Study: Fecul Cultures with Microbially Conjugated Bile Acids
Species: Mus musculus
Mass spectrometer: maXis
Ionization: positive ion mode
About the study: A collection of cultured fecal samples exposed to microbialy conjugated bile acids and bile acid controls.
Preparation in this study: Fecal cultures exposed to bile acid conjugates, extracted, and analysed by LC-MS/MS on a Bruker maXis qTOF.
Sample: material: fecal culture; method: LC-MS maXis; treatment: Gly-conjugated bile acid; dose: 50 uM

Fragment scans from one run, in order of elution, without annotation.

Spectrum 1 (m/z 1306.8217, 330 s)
# Tall (> 20 %)
489.2336	491.2314	840.5706	897.5259	898.5316	899.5297
# Medium (5–20 %)
490.2381	839.5591	841.5794	842.5805	861.5557	900.5318
# Short (≤ 5 %)
258.1324	431.2772	432.2881	433.2734	453.2743	470.3073	486.2543	491.1774	492.2242	509.2586	861.4886	862.5449	880.5736	893.5634	894.5577	895.5093	895.5797	897.7125	899.4455	901.5537	902.5402	1155.0763

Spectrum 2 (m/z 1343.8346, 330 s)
# Tall (> 20 %)
839.5616	840.5644	841.5746
# Medium (5–20 %)
431.2625	529.2479
# Short (≤ 5 %)
104.0496	405.4458	432.2861	530.2648	842.5481	902.1580	912.5532	937.5461	1111.0873	1167.7294	1241.3158

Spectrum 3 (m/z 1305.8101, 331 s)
# Tall (> 20 %)
489.2327	490.2383	491.2271	839.5648	840.5699	897.5289	898.5286	899.5222
# Medium (5–20 %)
431.2822	492.2393	841.5502	842.5634	861.5486	862.5752	894.5750	900.5106
# Short (≤ 5 %)
133.1027	274.0865	765.4225	842.6091	843.5527	862.5239	885.0245	901.5532	1069.8511	1073.3042	1297.2921

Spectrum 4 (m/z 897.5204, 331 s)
# Tall (> 20 %)
431.2760	489.2336	490.2349
# Medium (5–20 %)
432.2823	491.2369	492.2350	493.2166	839.5666	897.5305
# Short (≤ 5 %)
219.1251	222.0911	267.1230	356.2863	381.1903	433.2833	453.2580	466.2169	483.2111	486.2069	576.3226	840.5637	855.5273	862.5211

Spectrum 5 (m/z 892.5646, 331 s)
# Tall (> 20 %)
431.2715	432.2912
# Medium (5–20 %)
111.0430	183.0602	297.0932	423.1856	433.2864	449.2910	455.2144	483.2791	485.1869	485.2457	486.1789	487.2188	488.2112	489.2150	590.2903	632.9692	665.1219	839.5466	840.5518	856.4404

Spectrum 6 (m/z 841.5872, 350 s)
# Tall (> 20 %)
335.2380	367.2607	368.2701	385.2728	403.2845
# Medium (5–20 %)
227.1419	253.1394	259.1717	282.9719	285.1840	286.1725	317.0455	317.2283	336.2494	353.2458	354.2479	369.2546	371.2560	372.2591	386.2740	404.2906	405.2918	421.2266	423.1870	425.2204	443.2799	727.1678
# Short (≤ 5 %)
137.0603	171.0809	222.1254	244.9854	293.0838	353.1869	425.1702	467.1620	503.1924

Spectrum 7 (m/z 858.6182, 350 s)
# Tall (> 20 %)
335.2325	367.2624	403.2794	404.2907	438.3219	443.2747
# Medium (5–20 %)
137.0962	204.0899	347.1599	368.2616	371.2590	385.2662	386.2764	392.2092	421.2899	421.3140	435.1945	437.1684	439.3062	440.2327	441.2092	461.2824	501.2602
# Short (≤ 5 %)
137.0593	139.0771	148.0897	215.1233	235.1645	285.1798	353.2346	354.2506	439.2038	497.2552	514.2641	650.3140	800.3601

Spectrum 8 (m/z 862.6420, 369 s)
# Tall (> 20 %)
369.2737	387.2846	388.2880	405.2953	440.3314
# Medium (5–20 %)
370.2777	406.2973	423.3057	441.3355	445.2884
# Short (≤ 5 %)
337.2494	371.2794	389.2900	424.3122	437.1869	438.1922	442.3402	845.6020	846.6083	847.5925

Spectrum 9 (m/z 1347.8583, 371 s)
# Tall (> 20 %)
503.2378	504.2409	505.2362	867.5701	868.5811	925.5391	926.5475
# Medium (5–20 %)
387.2862	445.2797	446.2815	506.2416	869.5677	925.4960	926.5040	927.5392	928.5510
# Short (≤ 5 %)
388.3083	692.7515

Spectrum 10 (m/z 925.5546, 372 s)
# Tall (> 20 %)
503.2408	505.2446	922.0163	923.0209
# Medium (5–20 %)
123.0734	137.0657	150.0705	161.0172	320.0862	387.2697	388.2904	445.2848	446.3056	447.2915	501.2406	502.3191	504.2520	506.1952	506.2422	924.0276
# Short (≤ 5 %)
269.1499	295.1727	374.1630	440.3409	467.2135	499.2233	575.9862

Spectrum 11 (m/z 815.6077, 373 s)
# Tall (> 20 %)
369.2746	370.2797	387.2855
# Medium (5–20 %)
337.2421	371.2800	388.2900
# Short (≤ 5 %)
105.0529	125.0228	127.0799	137.0918	159.1168	169.0962	175.1472	184.0727	185.0754	221.1541	227.1393	241.1949	247.1717	249.1835	259.1711	273.1856	275.1939	338.2581	339.2631	355.2596	357.2698	358.2736	372.3058	389.2897	405.2971	406.2974	411.2283	422.1747	423.3077	453.2174

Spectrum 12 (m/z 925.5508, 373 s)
# Tall (> 20 %)
503.2533	922.0070	922.9957
# Medium (5–20 %)
86.0983	103.1189	312.1154	445.2892	446.2812	459.2071	499.2467	503.1506	504.2545	505.2410	530.2722	535.2175	536.2390	923.9656
# Short (≤ 5 %)
106.0482	108.9601	285.1205	375.2841	415.2802	455.2191	501.2067	530.1130	533.2505	538.1863	851.5656

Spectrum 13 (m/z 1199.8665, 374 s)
# Tall (> 20 %)
415.2784	416.2820	807.5722	808.5756
# Medium (5–20 %)
433.2888	809.5793
# Short (≤ 5 %)
357.2729	417.2851	434.2931	810.5810

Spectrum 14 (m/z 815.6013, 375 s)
# Tall (> 20 %)
357.2785	369.2776	370.2821	387.2890
# Medium (5–20 %)
337.2591	358.2819	371.2865	388.2943	405.3039
# Short (≤ 5 %)
147.1129	161.1323	181.0800	191.0754	193.0853	211.1510	213.1623	215.1326	215.1743	221.1587	227.1404	253.1010	259.1647	260.1744	275.1982	287.2024	319.2455	320.2691	338.2578	339.2629	359.2814	375.2928	385.2683	389.2952	411.1975	421.2135	425.2089

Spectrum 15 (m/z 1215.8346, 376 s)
# Tall (> 20 %)
431.2556	823.5415	824.5421
# Medium (5–20 %)
432.2573	825.5473	826.5558
# Short (≤ 5 %)
358.2754	433.2578	434.2544	821.5775	824.3835	829.5541	1044.5255	1191.8411	1215.8317

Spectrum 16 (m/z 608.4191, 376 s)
# Tall (> 20 %)
357.2764	358.2798
# Medium (5–20 %)
339.2623	449.2554
# Short (≤ 5 %)
123.0392	155.1039	157.0828	159.0683	163.1514	195.1375	203.1760	209.1510	213.1248	227.0957	227.1822	247.1664	252.1728	267.1420	285.1340	289.1302	302.2236	321.2588	325.2284	337.1556	359.2813	375.2850	379.2814	403.2658	412.2738	431.2437	450.2586	590.4213	599.4329	600.8989	605.3688	608.4276

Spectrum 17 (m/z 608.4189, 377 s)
# Tall (> 20 %)
357.2752
# Medium (5–20 %)
358.2779	449.2628
# Short (≤ 5 %)
123.0408	123.0754	137.0894	149.1337	175.1432	194.0771	195.0957	195.1405	196.1385	199.0952	201.0709	203.1416	207.1389	215.0895	219.0911	223.1625	230.1909	247.1697	251.1260	262.1882	289.2950	293.2011	295.1168	321.1255	322.2578	339.2612	357.9189	359.2744	412.2689	413.2751	416.2742	450.2444	467.2594

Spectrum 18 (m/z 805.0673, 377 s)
# Tall (> 20 %)
415.2809
# Medium (5–20 %)
357.2785	410.3266	416.2849	433.2923
# Short (≤ 5 %)
358.2808	375.2897	411.3337	413.1794	417.2878	434.2943	608.4184	608.9250	609.4251	785.5868

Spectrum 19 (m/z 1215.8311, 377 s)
# Tall (> 20 %)
431.2513	823.5382	824.5441
# Medium (5–20 %)
432.2537	825.5422	1215.8236
# Short (≤ 5 %)
357.2705	429.1776	433.2479	434.2621	823.7031	824.4229	825.7314	826.5482	827.5314

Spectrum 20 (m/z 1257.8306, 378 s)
# Tall (> 20 %)
473.2360	474.2422	475.2364	865.5323
# Medium (5–20 %)
476.2419	829.5624	866.5344	867.5436
# Short (≤ 5 %)
415.2770	471.2047	477.2591	807.5639	808.5822	830.5615	862.4890	864.5223	868.5482	989.6616

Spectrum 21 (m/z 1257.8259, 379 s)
# Tall (> 20 %)
473.2370	474.2401	475.2358
# Medium (5–20 %)
476.2395	865.5239	866.5345	867.5244
# Short (≤ 5 %)
415.2862	471.2250	472.2253	477.2419	807.5472	808.5610	809.5836	829.5507	830.5441	868.5328

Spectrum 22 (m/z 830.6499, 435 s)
# Tall (> 20 %)
371.2939	372.2971	389.3015
# Medium (5–20 %)
407.3135	429.2966	447.3061
# Short (≤ 5 %)
123.0401	189.0883	209.1518	215.1819	228.0903	235.1648	264.2616	333.2150	339.2730	340.2742	348.2183	349.1334	353.2813	361.2524	371.0350	373.2957	377.1998	390.3067	405.3336	408.3072	421.2672	423.2959	424.3419	425.1951	425.3374	429.2169	439.2358	473.2410	487.2436	555.1790

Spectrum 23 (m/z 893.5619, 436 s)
# Tall (> 20 %)
487.2507	488.2589	489.2551
# Medium (5–20 %)
490.2503
# Short (≤ 5 %)
120.0842	137.0937	181.0909	221.1135	225.1446	251.0839	299.1004	301.1335	312.1577	325.1280	326.1148	358.1472	391.1570	397.1625	397.2358	425.2541	428.2816	429.2890	485.2376	486.2204	487.2024	491.2585	494.2310	525.2256	609.8004

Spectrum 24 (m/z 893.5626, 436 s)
# Tall (> 20 %)
487.2521	488.2565	489.2621
# Short (≤ 5 %)
122.0231	137.0955	141.0702	141.0892	177.0876	181.0754	183.1548	277.2490	344.1805	359.1949	383.2487	395.2563	417.2995	443.2124	490.2636	501.2434

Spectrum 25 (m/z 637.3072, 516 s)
# Tall (> 20 %)
123.0396	137.0555	264.2682	323.1448	337.0231	393.0862	525.1781	581.2410	582.2416	637.3047
# Medium (5–20 %)
97.0638	123.0826	138.0616	181.0820	183.0600	193.0801	195.0975	197.0770	209.0760	223.0923	237.1028	251.1229	253.1037	255.1235	265.1394	267.1203	279.1169	295.1506	311.1433	325.1581	329.1570	335.1491	337.1142	337.1664	341.1559	367.1692

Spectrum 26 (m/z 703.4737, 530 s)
# Tall (> 20 %)
184.0715	703.4790
# Medium (5–20 %)
81.0624	95.0881	101.0537	109.1022	125.1052	135.0435	138.0613	161.0945	163.0757	181.0828	190.0591	210.0818	239.2354	253.1035	253.1379	305.2461	309.1656	311.1445	323.1318	325.1743	325.2672	327.1438	329.1522	335.2220	336.2132	349.1983	355.1162	357.1489	391.2488	392.2332	441.2042	563.4938	564.5053	603.4389

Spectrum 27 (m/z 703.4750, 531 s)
# Tall (> 20 %)
184.0715	703.4734
# Medium (5–20 %)
109.0682	123.0396	164.0786	166.0690	180.0745	185.0625	192.0749	193.0802	197.0773	209.0690	221.1172	223.0935	255.1238	295.1117	321.1726	335.2213	341.1487	383.1554	385.2126	391.2443	400.1759	403.3109	563.4951	564.5049
# Short (≤ 5 %)
120.9706	180.1029	269.1381	297.1161	323.1067	399.2092	401.2288	415.2051	647.3231	701.4669

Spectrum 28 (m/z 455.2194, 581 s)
# Tall (> 20 %)
301.1356	413.2596	414.2687
# Medium (5–20 %)
95.0867	97.0547	105.0648	123.0378	123.0788	133.0644	137.0587	163.1511	165.0559	178.1047	189.0118	197.1138	203.0440	225.0756	239.0891	267.0938	268.1110	281.2574	302.1388	311.1131	311.1457	325.1783	369.1817	393.2255	415.2657
# Short (≤ 5 %)
150.1300

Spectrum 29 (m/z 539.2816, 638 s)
# Tall (> 20 %)
281.2933	282.2787	283.2825	299.3089
# Medium (5–20 %)
121.0585	123.1125	137.0932	148.0047	161.1317	163.1092	164.0827	179.0649	181.0807	193.0827	195.1020	196.1075	205.0870	219.1346	221.1191	235.1255	239.0887	249.1123	253.1061	279.1136	279.1633	282.1868	293.1365	294.1338	295.1203	297.1348	321.1368	323.1434	365.1695	537.3135	537.3572	537.5320

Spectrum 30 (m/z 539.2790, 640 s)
# Tall (> 20 %)
282.2742	283.2775
# Medium (5–20 %)
121.0637	123.0367	123.0793	137.0563	177.0920	177.1259	179.0662	197.0747	207.0975	209.0779	223.0949	235.0843	235.1345	237.1065	239.0865	253.1120	265.0968	267.1213	281.2944	299.3029	309.1688
# Short (≤ 5 %)
119.0861	125.1023	131.0814	167.0647	221.1088	280.1246	280.1533	309.1171	311.1655	325.1660	337.1339	365.2227	539.2711

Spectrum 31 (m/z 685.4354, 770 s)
# Tall (> 20 %)
685.4307
# Medium (5–20 %)
123.0427	132.9868	137.0522	181.0828	195.0986	209.0750	239.0897	293.1361	313.1592	325.1651	381.1784
# Short (≤ 5 %)
177.0894	197.0682	205.1651	211.0905	221.1115	237.1127	251.0738	251.1215	253.1352	255.1018	267.1120	281.0728	295.1130	305.1642	323.1473	331.1636	355.2255	357.1512	369.1769	377.1584	385.1730	426.1780	460.1693	683.3942

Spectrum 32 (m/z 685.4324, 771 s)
# Tall (> 20 %)
685.4308
# Medium (5–20 %)
123.0391	193.0769	253.0977
# Short (≤ 5 %)
88.0749	133.0813	137.0566	181.0818	184.9732	196.0701	209.0757	211.0950	219.1150	221.1138	223.0886	227.0870	239.0910	251.1196	255.1164	256.1161	263.1208	265.1414	267.1137	269.0955	293.1397	303.0815	307.1449	327.1281	329.1498	366.1569	367.1696	369.1771	381.1869	385.1855	387.1973	409.1837

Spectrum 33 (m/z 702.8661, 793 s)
# Tall (> 20 %)
226.9499	362.9248	430.9135
# Medium (5–20 %)
95.0595	115.0759	149.1038	184.0760	227.9557	285.9839	294.9402	297.1341	498.9049	563.5068	564.5233	566.8995
# Short (≤ 5 %)
168.9944	198.1129	203.0455	240.9783	255.1136	274.9662	302.1104	344.8674	411.1934	412.8374	439.2384	564.4930	657.1732	701.3516
